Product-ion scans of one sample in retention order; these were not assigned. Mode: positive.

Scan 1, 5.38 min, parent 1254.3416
111.042[9]
129.103[37]
155.069[28]
187.107[100]
188.109[17]
209.089[14]
213.116[10]
298.138[13]
316.149[14]
317.151[10]
428.252[12]
499.281[24]
646.346[10]
1254.331[51]

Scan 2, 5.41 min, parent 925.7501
86.095[4]
129.102[10]
155.072[7]
187.107[100]
188.110[7]
189.111[5]
209.090[11]
242.184[5]
244.092[4]
298.138[7]
300.158[6]
499.285[8]
612.365[5]
922.010[4]

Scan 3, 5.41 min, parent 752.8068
120.079[7]
129.102[22]
136.072[12]
137.051[7]
143.120[8]
180.097[7]
181.097[8]
187.106[100]
200.136[10]
201.117[7]
209.090[20]
259.095[9]
298.142[7]
409.159[41]

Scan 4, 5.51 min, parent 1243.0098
129.101[14]
155.068[26]
173.080[10]
187.107[100]
188.114[16]
209.090[12]
298.142[18]
316.150[12]
499.281[12]
612.381[9]
643.349[9]
651.278[29]
652.297[10]
1243.020[26]

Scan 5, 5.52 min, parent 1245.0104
129.102[44]
155.069[41]
180.100[11]
187.107[100]
209.094[16]
242.185[11]
298.137[14]
316.150[21]
499.283[14]
650.286[11]
651.284[53]
652.282[17]
1243.021[20]
1243.362[13]

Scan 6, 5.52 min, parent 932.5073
129.102[12]
187.107[100]
188.109[11]
209.091[15]
242.184[4]
298.138[9]
316.151[7]
499.288[8]
612.371[5]
720.359[4]

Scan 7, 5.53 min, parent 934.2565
129.101[12]
181.095[4]
187.107[100]
188.110[8]
209.090[13]
298.140[6]
300.155[4]
316.150[5]
428.247[5]
499.287[8]
612.373[4]

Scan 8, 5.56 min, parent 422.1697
205.075[4]
206.080[6]
263.081[100]
264.083[20]
281.090[29]
291.077[6]
309.084[17]

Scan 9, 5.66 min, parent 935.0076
171.110[7]
201.123[100]
202.130[13]
209.093[7]
290.076[16]
387.135[20]
472.222[14]
473.143[10]
499.285[10]
500.216[32]
539.312[7]
599.288[19]
600.286[8]
828.407[7]

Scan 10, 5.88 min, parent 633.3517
85.029[12]
93.072[6]
130.048[8]
130.084[7]
131.086[9]
133.097[6]
144.101[8]
163.154[8]
274.113[8]
286.147[6]
347.261[7]
411.251[6]
472.337[6]
633.354[100]

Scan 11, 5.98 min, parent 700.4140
184.073[9]
308.124[100]
309.128[19]
310.134[5]
398.234[5]
415.281[11]

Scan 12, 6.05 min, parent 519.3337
141.066[100]
142.070[11]
252.264[12]
264.266[16]
413.238[15]
414.235[10]
417.312[14]
431.247[19]
432.254[12]
449.258[20]
467.266[12]
517.338[9]
517.384[23]
519.341[58]

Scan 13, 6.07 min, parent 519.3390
107.087[7]
141.065[100]
240.271[6]
252.269[16]
264.266[26]
413.240[9]
417.306[21]
431.187[7]
431.243[14]
432.261[10]
449.254[14]
503.299[6]
517.352[30]
519.338[60]

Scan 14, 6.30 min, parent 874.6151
155.007[8]
198.049[7]
268.263[7]
299.260[100]
300.260[12]
379.226[11]
413.267[12]
422.261[22]
437.193[26]
438.199[11]
440.276[69]
441.292[8]
484.239[12]
517.355[10]

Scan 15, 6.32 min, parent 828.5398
268.267[6]
299.258[100]
300.263[19]
372.261[5]
379.219[9]
379.282[29]
380.280[8]
422.266[17]
437.192[11]
438.202[6]
440.206[4]
440.279[38]
441.275[13]
442.291[4]

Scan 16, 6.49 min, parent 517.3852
151.047[2]
184.071[2]
200.153[2]
219.182[2]
237.115[2]
253.192[2]
356.290[2]
430.220[2]
447.227[2]
487.377[25]
488.382[7]
499.336[3]
515.364[8]
517.386[100]

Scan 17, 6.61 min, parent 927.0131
143.120[35]
171.113[18]
191.108[16]
203.143[17]
211.142[19]
274.083[14]
343.144[23]
371.139[100]
447.312[31]
456.229[33]
484.225[57]
485.226[25]
583.293[72]
584.301[20]

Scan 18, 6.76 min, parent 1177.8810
339.268[6]
357.279[100]
358.282[24]
375.289[17]
376.293[4]
785.592[11]
786.595[5]

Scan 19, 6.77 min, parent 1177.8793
339.268[6]
357.278[100]
358.282[25]
375.289[17]
785.593[10]
786.595[5]

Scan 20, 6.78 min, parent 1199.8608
415.281[100]
416.285[25]
433.292[4]
807.574[12]
808.577[6]

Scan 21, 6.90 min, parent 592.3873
157.098[13]
158.087[6]
182.094[13]
199.120[20]
200.105[6]
217.130[100]
218.131[12]
243.094[6]
261.096[8]
283.014[6]
288.120[15]
313.269[10]
320.136[8]
592.391[52]

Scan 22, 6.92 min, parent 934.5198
104.107[34]
171.115[21]
203.139[21]
274.085[23]
371.138[88]
372.137[23]
456.225[37]
483.249[40]
484.223[100]
485.227[27]
542.323[99]
543.329[27]
597.311[38]
598.306[25]

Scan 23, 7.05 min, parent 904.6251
216.064[7]
282.277[5]
313.273[100]
314.277[15]
393.240[8]
397.308[4]
415.327[4]
436.284[25]
454.293[85]
455.295[15]

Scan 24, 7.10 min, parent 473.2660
120.967[14]
136.929[19]
165.092[30]
178.048[23]
191.177[15]
195.003[20]
196.060[46]
201.163[17]
228.977[18]
308.945[33]
313.271[77]
433.234[100]
449.201[55]
471.320[14]

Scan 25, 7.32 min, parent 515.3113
86.095[4]
104.107[43]
146.980[17]
184.074[10]
216.981[5]
240.102[4]
313.275[24]
415.224[6]
459.248[100]
478.329[14]
486.409[5]
513.312[5]
513.356[10]

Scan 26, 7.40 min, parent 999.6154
175.148[22]
187.148[41]
191.144[22]
191.179[26]
201.164[46]
203.181[24]
235.134[70]
391.301[38]
435.291[29]
437.307[100]
438.309[30]
453.303[32]
455.317[30]
481.295[28]

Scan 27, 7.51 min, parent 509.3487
98.976[48]
165.089[20]
177.008[23]
192.111[45]
265.148[24]
305.182[34]
307.159[100]
308.160[20]
323.191[25]
325.168[22]
346.230[22]
347.192[30]
365.200[44]
425.218[28]

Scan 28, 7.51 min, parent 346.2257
98.975[100]
99.978[7]
109.103[16]
116.987[13]
134.997[17]
174.099[8]
192.108[7]
265.146[33]
283.159[10]
287.168[7]
305.182[18]
306.185[12]
307.159[23]
308.163[12]

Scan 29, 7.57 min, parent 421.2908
95.086[5]
107.086[11]
109.101[5]
131.082[5]
145.104[5]
147.115[4]
149.129[5]
173.132[11]
196.062[10]
201.167[7]
214.167[4]
403.297[6]
419.281[6]
421.293[100]

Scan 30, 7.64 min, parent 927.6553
317.180[26]
335.190[100]
336.192[15]
353.200[57]
354.204[9]
595.406[26]
596.405[12]
613.416[12]
614.427[6]
631.425[9]
632.423[6]

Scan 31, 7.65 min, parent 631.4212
317.181[32]
318.183[7]
335.190[100]
336.194[24]
353.201[36]
354.200[6]

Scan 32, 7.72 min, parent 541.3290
104.107[52]
146.983[20]
161.108[8]
184.073[8]
240.100[6]
339.290[26]
475.214[6]
485.264[100]
486.265[6]
504.349[10]
539.383[5]

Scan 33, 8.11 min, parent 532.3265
162.055[5]
166.050[7]
176.993[10]
195.004[17]
242.118[23]
260.123[5]
339.294[7]
354.242[40]
355.246[12]
372.255[100]
373.256[31]
374.262[7]

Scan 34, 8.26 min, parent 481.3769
144.081[100]
145.084[7]
149.098[6]
155.009[6]
156.083[7]
165.091[40]
166.095[4]
174.094[6]
175.109[5]
191.109[7]
203.116[19]
205.123[11]
275.156[11]
350.306[7]

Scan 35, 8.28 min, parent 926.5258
171.112[17]
183.149[14]
203.141[14]
274.086[24]
343.142[22]
371.141[88]
372.141[15]
456.231[28]
484.225[100]
485.231[28]
597.311[46]
598.311[25]
668.347[32]
739.380[20]

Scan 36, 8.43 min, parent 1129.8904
149.131[6]
155.070[5]
163.152[6]
169.124[5]
195.141[9]
245.231[6]
249.184[9]
323.273[12]
324.282[5]
341.286[24]
342.292[9]
359.296[100]
360.176[16]
360.298[30]

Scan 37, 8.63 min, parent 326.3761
184.208[5]
186.222[39]
187.225[6]
326.380[100]

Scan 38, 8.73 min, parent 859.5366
163.070[1]
247.205[1]
265.255[1]
291.233[1]
353.200[1]
413.299[1]
421.297[1]
441.339[1]
484.250[1]
517.291[1]
567.304[1]
859.546[100]

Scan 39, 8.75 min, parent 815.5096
184.072[1]
251.031[1]
353.201[1]
477.289[1]
481.251[1]
490.333[1]
499.274[1]
517.288[1]
519.262[1]
815.516[100]

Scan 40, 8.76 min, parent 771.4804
178.115[1]
184.080[1]
203.183[1]
291.230[1]
351.253[7]
352.255[2]
353.199[1]
398.243[1]
441.336[1]
472.348[1]
477.308[1]
482.314[1]
771.491[100]

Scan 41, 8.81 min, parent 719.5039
331.227[4]
351.253[36]
352.256[9]
353.266[6]
391.248[100]
392.251[21]

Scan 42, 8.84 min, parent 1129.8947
323.275[5]
341.286[14]
359.296[100]
360.300[25]

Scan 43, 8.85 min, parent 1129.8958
323.275[5]
341.285[14]
359.296[100]
360.300[24]

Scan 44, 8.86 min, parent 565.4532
121.102[16]
135.117[18]
149.133[29]
163.149[22]
177.165[12]
181.124[12]
195.138[26]
209.156[17]
249.187[16]
263.202[14]
323.274[26]
341.286[17]
359.296[100]
360.299[31]

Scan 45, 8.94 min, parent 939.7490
339.222[23]
357.233[48]
358.236[9]
375.244[8]
639.491[100]
640.494[38]
641.498[8]

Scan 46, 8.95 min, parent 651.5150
323.258[11]
336.178[8]
337.273[25]
338.277[5]
351.253[100]
352.256[20]

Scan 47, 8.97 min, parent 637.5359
321.212[5]
323.257[43]
324.261[8]
337.273[100]
338.277[22]
339.223[19]
357.233[20]

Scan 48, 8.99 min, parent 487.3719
85.054[2]
114.090[4]
184.079[2]
186.125[3]
188.068[3]
204.175[2]
323.182[2]
335.251[2]
339.224[6]
340.225[2]
357.234[3]
484.356[3]
485.358[3]
487.378[100]

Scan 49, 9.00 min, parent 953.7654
336.176[28]
339.222[29]
340.227[8]
357.234[88]
358.235[22]
375.240[19]
487.341[10]
487.384[8]
618.433[7]
639.493[100]
640.498[34]
653.508[80]
654.457[10]
654.512[31]

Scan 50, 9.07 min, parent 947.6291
341.287[6]
418.296[100]
419.302[34]
420.305[7]
494.326[15]
495.336[7]
512.335[7]

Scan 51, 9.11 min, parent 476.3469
164.084[18]
165.092[100]
166.096[7]
203.108[5]
205.122[13]
440.330[16]
458.343[13]
459.348[5]

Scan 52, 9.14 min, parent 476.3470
137.097[5]
164.084[11]
165.092[100]
166.096[10]
205.124[6]
440.331[11]
458.342[9]

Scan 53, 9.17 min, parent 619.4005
331.957[12]
351.964[8]
393.973[22]
413.980[12]
415.975[12]
455.991[17]
457.988[6]
475.997[22]
477.993[39]
540.010[100]
541.011[7]
558.022[33]
561.402[8]
619.408[89]

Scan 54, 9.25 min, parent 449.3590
120.081[5]
123.081[5]
150.069[4]
151.076[100]
152.080[8]
165.092[7]
166.088[4]
177.092[11]
191.108[43]
192.113[8]
205.124[14]
412.333[10]

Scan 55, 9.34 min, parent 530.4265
98.978[11]
134.997[5]
135.116[6]
160.114[7]
172.120[9]
181.124[28]
190.132[100]
199.136[28]
321.213[55]
322.212[14]
339.225[6]
360.284[39]
360.783[17]
379.249[6]

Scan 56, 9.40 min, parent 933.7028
337.207[10]
355.218[25]
356.222[4]
373.228[5]
635.460[100]
636.464[36]
637.466[8]

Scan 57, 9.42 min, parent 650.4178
215.059[12]
271.086[13]
273.081[8]
332.146[8]
334.160[15]
350.157[28]
351.164[8]
352.178[11]
353.180[27]
355.180[11]
370.193[19]
371.190[100]
372.193[20]
373.192[35]

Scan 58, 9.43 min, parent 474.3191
132.046[5]
134.061[7]
153.042[6]
160.040[22]
178.051[65]
179.053[6]
196.062[100]
197.066[9]

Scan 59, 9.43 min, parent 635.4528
321.241[40]
322.246[7]
337.208[32]
338.210[8]
355.218[100]
356.221[16]
373.229[23]
374.232[4]
635.459[17]

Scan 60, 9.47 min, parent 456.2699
132.043[7]
137.094[5]
159.124[5]
160.039[14]
160.124[5]
165.093[5]
181.086[7]
187.077[5]
189.167[6]
205.123[4]
355.218[15]
438.266[66]
439.272[13]
456.276[100]

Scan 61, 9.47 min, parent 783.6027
184.078[5]
321.278[8]
483.344[7]
484.355[50]
485.362[100]
486.366[31]
487.372[6]

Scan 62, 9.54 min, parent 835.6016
373.236[14]
374.242[5]
484.352[11]
485.363[100]
486.365[26]
487.371[5]

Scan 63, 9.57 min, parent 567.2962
155.011[4]
165.091[4]
181.053[6]
199.105[5]
205.075[5]
284.297[5]
315.195[5]
339.288[8]
355.214[6]
508.297[5]
548.380[15]
549.385[5]
565.333[5]
567.299[100]

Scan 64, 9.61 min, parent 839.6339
484.356[12]
485.362[100]
486.367[31]
487.368[6]

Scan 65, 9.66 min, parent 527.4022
98.976[15]
189.123[100]
190.125[6]
198.128[44]
321.286[5]
335.234[6]
358.264[37]
358.765[15]
359.270[6]
377.238[32]
378.241[8]

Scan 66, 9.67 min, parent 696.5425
189.123[27]
198.128[23]
358.265[82]
358.767[37]
359.268[10]
361.272[100]
362.276[9]
377.237[9]

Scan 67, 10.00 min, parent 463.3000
107.090[4]
149.097[20]
150.098[7]
151.075[13]
164.083[8]
165.091[100]
166.093[19]
205.121[17]
206.131[10]
403.285[16]
426.355[5]
427.347[4]
463.303[48]

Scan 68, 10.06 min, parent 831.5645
184.068[4]
277.213[5]
426.276[92]
427.279[100]
428.286[22]
573.489[16]
828.555[10]
829.555[30]
831.577[7]

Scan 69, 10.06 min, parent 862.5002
308.143[8]
426.278[10]
456.230[7]
458.213[75]
459.218[46]
460.214[15]
461.223[41]
462.215[7]
463.211[8]
476.222[100]
477.229[31]
478.223[9]
482.339[8]
862.497[9]

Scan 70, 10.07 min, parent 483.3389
179.138[6]
263.119[5]
311.183[8]
319.260[45]
320.260[9]
321.276[11]
322.281[6]
329.202[7]
397.283[7]
398.315[5]
443.247[8]
481.333[7]
481.371[17]
483.345[100]

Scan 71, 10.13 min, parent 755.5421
184.074[8]
375.250[100]
376.253[22]
403.281[35]
404.285[8]
592.438[7]

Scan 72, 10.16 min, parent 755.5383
184.073[6]
375.250[100]
376.254[22]
403.282[40]
404.287[9]
592.435[18]
593.439[9]

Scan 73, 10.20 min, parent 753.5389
165.089[5]
375.250[100]
376.252[18]
399.249[27]
400.255[7]
401.268[13]
402.271[5]
403.280[44]
404.284[11]
592.435[73]
593.439[21]
594.450[5]
610.445[10]
717.513[6]

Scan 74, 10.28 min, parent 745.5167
375.251[100]
376.253[25]
393.262[25]
394.266[5]

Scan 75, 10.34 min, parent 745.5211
125.021[5]
375.250[100]
376.253[22]
393.262[88]
394.264[21]
403.281[11]

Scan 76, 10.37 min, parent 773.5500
393.261[100]
394.264[18]
401.266[26]
402.268[8]
403.281[17]
404.286[5]
405.298[6]

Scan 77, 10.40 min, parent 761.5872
184.073[11]
379.281[100]
380.285[24]
393.259[4]
401.267[5]
402.275[5]
403.279[13]
405.298[54]
406.301[15]

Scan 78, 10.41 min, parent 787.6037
184.072[13]
401.262[6]
402.267[7]
403.279[19]
405.298[100]
406.300[23]
407.302[5]
433.292[7]

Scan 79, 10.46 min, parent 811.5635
401.267[23]
402.269[5]
433.292[100]
434.295[29]

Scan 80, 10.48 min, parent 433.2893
123.077[5]
151.076[100]
152.079[12]
433.292[29]

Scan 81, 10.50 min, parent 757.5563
379.281[21]
380.286[5]
401.266[100]
402.269[25]

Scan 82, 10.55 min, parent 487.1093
95.083[7]
134.062[4]
149.015[5]
165.093[4]
193.089[6]
227.044[5]
273.224[5]
321.275[6]
348.254[4]
357.276[5]
484.352[9]
485.113[45]
485.359[100]
487.109[34]

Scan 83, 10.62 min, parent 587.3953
98.976[9]
113.059[13]
188.114[8]
209.120[100]
218.124[33]
333.208[10]
357.208[24]
361.202[9]
375.221[45]
376.225[13]
398.259[25]
398.760[9]
399.223[16]
417.232[13]

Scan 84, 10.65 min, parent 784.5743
401.266[100]
402.270[58]
403.272[25]
405.297[21]
406.301[4]

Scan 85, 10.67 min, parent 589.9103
98.976[9]
113.059[14]
188.114[8]
209.121[100]
218.124[30]
219.017[18]
333.209[18]
357.211[34]
361.203[10]
375.222[48]
376.224[8]
398.259[16]
399.222[15]
417.227[19]

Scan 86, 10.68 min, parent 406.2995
113.058[34]
157.096[22]
167.038[30]
173.981[15]
174.974[13]
177.021[18]
183.030[15]
191.039[19]
205.054[17]
210.054[19]
321.209[14]
345.278[22]
373.177[16]
406.300[100]

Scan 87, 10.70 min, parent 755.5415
377.265[27]
378.270[7]
401.267[100]
402.270[21]

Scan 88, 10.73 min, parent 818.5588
277.215[8]
401.265[28]
402.271[5]
437.193[6]
440.290[100]
441.293[29]

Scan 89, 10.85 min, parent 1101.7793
337.166[94]
338.171[15]
339.162[25]
340.164[5]
376.208[11]
377.209[7]
378.189[6]
379.197[5]
436.227[23]
437.230[12]
439.235[100]
440.238[23]
441.232[33]
442.236[5]

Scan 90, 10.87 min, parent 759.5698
377.265[43]
378.269[10]
379.281[12]
401.265[6]
405.297[100]
406.300[19]

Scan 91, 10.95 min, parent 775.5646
379.281[29]
380.287[5]
419.277[100]
420.282[24]

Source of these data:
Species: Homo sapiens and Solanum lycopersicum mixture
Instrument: maXis
Study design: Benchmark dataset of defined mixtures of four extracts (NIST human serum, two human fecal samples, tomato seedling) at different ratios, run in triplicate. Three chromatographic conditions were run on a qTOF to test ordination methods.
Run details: extract: 70/30 methanol/water, SPE Oasis HLB; material: mixture of human serum (NIST SRM 1950), human fecal extracts and tomato seedling extract; serum percent: 0
Data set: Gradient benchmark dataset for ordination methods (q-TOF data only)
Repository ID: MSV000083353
